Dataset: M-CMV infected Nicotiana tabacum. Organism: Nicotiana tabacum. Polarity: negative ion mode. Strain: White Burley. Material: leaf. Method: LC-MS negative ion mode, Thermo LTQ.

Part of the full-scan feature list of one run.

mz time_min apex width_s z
914.7 5.96 7.5e2 7 -
381.6 5.97 2.6e3 4 -
539.6 5.97 1.9e3 6 -
125.1 5.97 1.8e3 10 -
139.1 5.97 1.6e3 3 -
116.1 5.97 1.5e3 11 -
487.6 5.97 1.3e3 13 -
812.2 5.97 1.2e3 2 -
398.3 5.97 1.2e3 3 -
987.8 5.97 8.5e2 5 -
878.9 5.98 4.1e3 4 -
437.5 5.98 3.7e3 9 -
354.2 5.98 2.2e3 5 -
885.6 5.98 2.2e3 4 -
462.6 5.98 1.5e3 13 -
235.2 5.98 1.4e3 10 -
581.6 5.98 1.3e3 5 -
936.7 5.98 1.1e3 3 -
453.1 5.98 1.0e3 6 -
489.6 5.98 9.6e2 17 -
428.5 5.98 8.0e2 4 -
569.5 5.98 6.3e2 4 -
210.1 5.98 5.9e2 3 -
383.5 5.98 3.3e3 4 1
752.7 5.98 2.9e3 12 -
596.5 5.98 1.9e3 23 -
535.5 5.98 1.5e3 9 -
849.4 5.98 1.5e3 4 -
527.7 5.98 1.3e3 5 -
668.9 5.98 1.2e3 4 -
392.4 5.98 1.1e3 3 -
259.2 5.98 8.6e2 4 -
493.5 5.98 8.6e2 3 -
439.7 5.98 8.5e2 5 -
412.5 5.98 8.5e2 4 -
673.6 5.99 2.5e3 5 -
521.6 5.99 1.6e3 17 -
391.5 5.99 1.1e3 5 -
950.6 5.99 9.4e2 7 1
270.4 5.99 6.2e2 5 -
778.7 6.00 4.0e3 7 -
767.7 6.00 3.3e3 5 -
360.5 6.00 3.1e3 28 -
717.1 6.00 3.1e3 3 -
501.5 6.00 2.9e3 7 -
374.6 6.00 2.6e3 7 -
658.2 6.00 2.2e3 3 -
929.2 6.00 1.6e3 12 -
903.7 6.00 1.4e3 9 -
696.7 6.00 1.2e3 3 -
385.4 6.00 1.0e3 8 -
200.2 6.00 9.8e2 20 -
700.7 6.01 2.5e3 25 -
826.5 6.01 1.9e3 9 -
564.7 6.01 1.7e3 3 -
916.8 6.01 1.7e3 6 -
944.0 6.01 1.6e3 6 -
370.8 6.01 1.0e3 3 -
919.7 6.01 9.2e2 5 -
810.3 6.02 1.8e3 3 -
411.6 6.02 1.7e3 7 -
950.1 6.02 1.4e3 6 -
723.9 6.02 1.3e3 4 -
986.8 6.02 1.2e3 5 -
756.6 6.02 1.1e3 3 -
606.9 6.02 9.9e2 7 -
220.3 6.02 9.5e2 7 -
885.3 6.02 2.7e3 3 -
726.7 6.02 2.7e3 4 1
786.7 6.02 2.6e3 6 -
855.3 6.02 2.3e3 3 -
553.6 6.02 2.3e3 3 -
822.7 6.02 2.1e3 3 1
872.3 6.02 1.9e3 5 -
811.8 6.02 1.5e3 5 -
395.0 6.02 1.4e3 6 -
747.5 6.02 1.3e3 9 -
502.6 6.02 1.2e3 8 -
633.2 6.02 1.1e3 7 -
221.2 6.02 9.4e2 5 -
286.5 6.02 9.3e2 7 -
323.2 6.02 8.5e2 2 -
705.1 6.02 7.8e2 6 -
902.8 6.03 3.4e3 12 -
814.7 6.03 2.7e3 6 -
424.6 6.03 2.0e3 10 -
392.7 6.03 1.4e3 5 -
438.6 6.03 1.4e3 17 -
734.9 6.03 1.2e3 4 -
862.2 6.03 9.2e2 6 -
106.3 6.04 3.4e3 4 -
851.4 6.04 2.8e3 4 -
547.5 6.04 2.6e3 9 -
651.0 6.04 2.4e3 7 -
916.1 6.04 2.2e3 5 -
128.1 6.04 1.7e3 1 -
175.1 6.04 1.4e3 8 -
589.8 6.04 9.7e2 3 -
307.3 6.04 8.9e2 6 -
952.9 6.04 7.1e2 3 -
